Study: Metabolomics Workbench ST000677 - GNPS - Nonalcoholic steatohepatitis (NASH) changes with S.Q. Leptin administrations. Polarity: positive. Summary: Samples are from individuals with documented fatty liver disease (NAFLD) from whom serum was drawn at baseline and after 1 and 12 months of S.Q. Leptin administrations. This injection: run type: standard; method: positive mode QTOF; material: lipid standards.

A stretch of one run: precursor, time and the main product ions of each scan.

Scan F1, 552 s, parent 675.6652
top (> 60 %): 640.628
high (25–60 %): 360.352
mid (5–25 %): 675.665
low (≤ 5 %): 658.638

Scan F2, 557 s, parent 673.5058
top (> 60 %): 638.621
mid (5–25 %): 358.336	638.589	640.619	639.613	639.643
low (≤ 5 %): 394.299	359.346

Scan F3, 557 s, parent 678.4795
top (> 60 %): 643.637
high (25–60 %): 642.630
mid (5–25 %): 362.357	361.355
low (≤ 5 %): 678.481	641.632	661.650	360.352	660.649

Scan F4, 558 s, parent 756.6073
top (> 60 %): 756.604
high (25–60 %): 696.585
mid (5–25 %): 337.241
low (≤ 5 %): 397.294	355.256

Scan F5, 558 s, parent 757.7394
top (> 60 %): 697.592	757.746
high (25–60 %): 337.241	338.242
mid (5–25 %): 100.113	397.293	637.527
low (≤ 5 %): 696.566	416.309	281.043	697.545	367.225	355.246	755.171

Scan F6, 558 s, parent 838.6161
top (> 60 %): 778.591	838.611
mid (5–25 %): 761.491	791.553	773.548	419.248	680.631
low (≤ 5 %): 773.518

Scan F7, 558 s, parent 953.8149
top (> 60 %): 640.628
high (25–60 %): 675.666	279.161
mid (5–25 %): 953.818	360.356	205.087
low (≤ 5 %): 658.647	149.023	876.610	893.602	280.166

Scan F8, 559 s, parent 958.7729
top (> 60 %): 680.619
high (25–60 %): 958.772	301.141

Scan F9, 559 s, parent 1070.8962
top (> 60 %): 1070.897	680.620	413.264

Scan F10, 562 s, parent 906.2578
top (> 60 %): 906.261
mid (5–25 %): 429.089	355.067
low (≤ 5 %): 341.018	281.051	221.084	503.107	889.233	295.104	415.035	207.031	577.128	903.375	651.144

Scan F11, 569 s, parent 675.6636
top (> 60 %): 640.626
mid (5–25 %): 360.352	675.664

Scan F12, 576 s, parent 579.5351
top (> 60 %): 301.141
mid (5–25 %): 579.535

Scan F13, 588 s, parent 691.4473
top (> 60 %): 413.266
high (25–60 %): 301.141

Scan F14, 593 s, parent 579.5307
top (> 60 %): 301.141
mid (5–25 %): 579.535

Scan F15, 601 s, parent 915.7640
top (> 60 %): 915.764
high (25–60 %): 371.101
mid (5–25 %): 355.069	445.120	429.089	281.052	372.102	356.071	341.017
low (≤ 5 %): 430.088	297.082	446.122	223.063	266.998

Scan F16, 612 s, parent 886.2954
top (> 60 %): 886.295
high (25–60 %): 581.835	613.891
low (≤ 5 %): 582.838	580.828	614.894	612.885

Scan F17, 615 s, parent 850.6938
top (> 60 %): 850.700	815.661
high (25–60 %): 799.626
mid (5–25 %): 833.671	547.354	785.618	817.637	295.065	533.336
low (≤ 5 %): 577.521	763.598	730.437	551.511	787.587

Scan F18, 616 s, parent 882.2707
top (> 60 %): 882.268
mid (5–25 %): 578.815	577.811	579.822	580.823	610.873	609.866
low (≤ 5 %): 611.883	612.878	581.835	576.794	613.884	582.856	608.863

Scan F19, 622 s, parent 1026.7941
top (> 60 %): 1026.791
mid (5–25 %): 371.101	355.070	445.118	429.088	281.052	341.018	372.104
low (≤ 5 %): 356.071	446.119	503.110	266.998	430.089	297.078

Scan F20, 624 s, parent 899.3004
top (> 60 %): 899.308
mid (5–25 %): 595.855	594.843	596.854	610.876	611.871	612.886	601.518
low (≤ 5 %): 599.504	881.780	613.881	602.526	597.871	610.911

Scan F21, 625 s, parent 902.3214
top (> 60 %): 902.325
high (25–60 %): 597.864	613.894
mid (5–25 %): 614.895
low (≤ 5 %): 598.871	596.858	603.525	615.890	602.522

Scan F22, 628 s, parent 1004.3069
top (> 60 %): 922.301	1004.301
mid (5–25 %): 919.283
low (≤ 5 %): 102.128

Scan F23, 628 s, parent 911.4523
top (> 60 %): 607.854	608.859	606.847	609.866
high (25–60 %): 610.873	611.879	612.886
mid (5–25 %): 613.888	605.842
low (≤ 5 %): 908.400

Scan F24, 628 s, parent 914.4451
top (> 60 %): 610.871	609.864	611.876
high (25–60 %): 612.883	613.891
mid (5–25 %): 608.859
low (≤ 5 %): 614.892	911.403

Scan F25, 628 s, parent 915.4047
top (> 60 %): 611.878	610.871	612.884
high (25–60 %): 613.890
mid (5–25 %): 609.866	614.894
low (≤ 5 %): 912.408

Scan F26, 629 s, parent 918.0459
top (> 60 %): 613.889
high (25–60 %): 612.884	614.896
low (≤ 5 %): 611.880	915.418	615.895

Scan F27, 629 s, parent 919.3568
top (> 60 %): 919.351	614.894
high (25–60 %): 613.889
mid (5–25 %): 615.902	612.887
low (≤ 5 %): 916.421

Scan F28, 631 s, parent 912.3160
top (> 60 %): 912.315
mid (5–25 %): 608.858	609.865	607.853	610.872	611.878	612.885
low (≤ 5 %): 613.889	606.851	909.411

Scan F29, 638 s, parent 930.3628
top (> 60 %): 930.355
mid (5–25 %): 625.893	626.900	627.906	610.870
low (≤ 5 %): 609.868	628.912	611.881	612.880	629.913	613.890	629.892

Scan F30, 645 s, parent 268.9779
top (> 60 %): 268.978	166.951
high (25–60 %): 251.969
mid (5–25 %): 186.994	211.002	104.993	164.955	146.997	184.960
low (≤ 5 %): 194.961	252.112	251.200	251.180	211.031
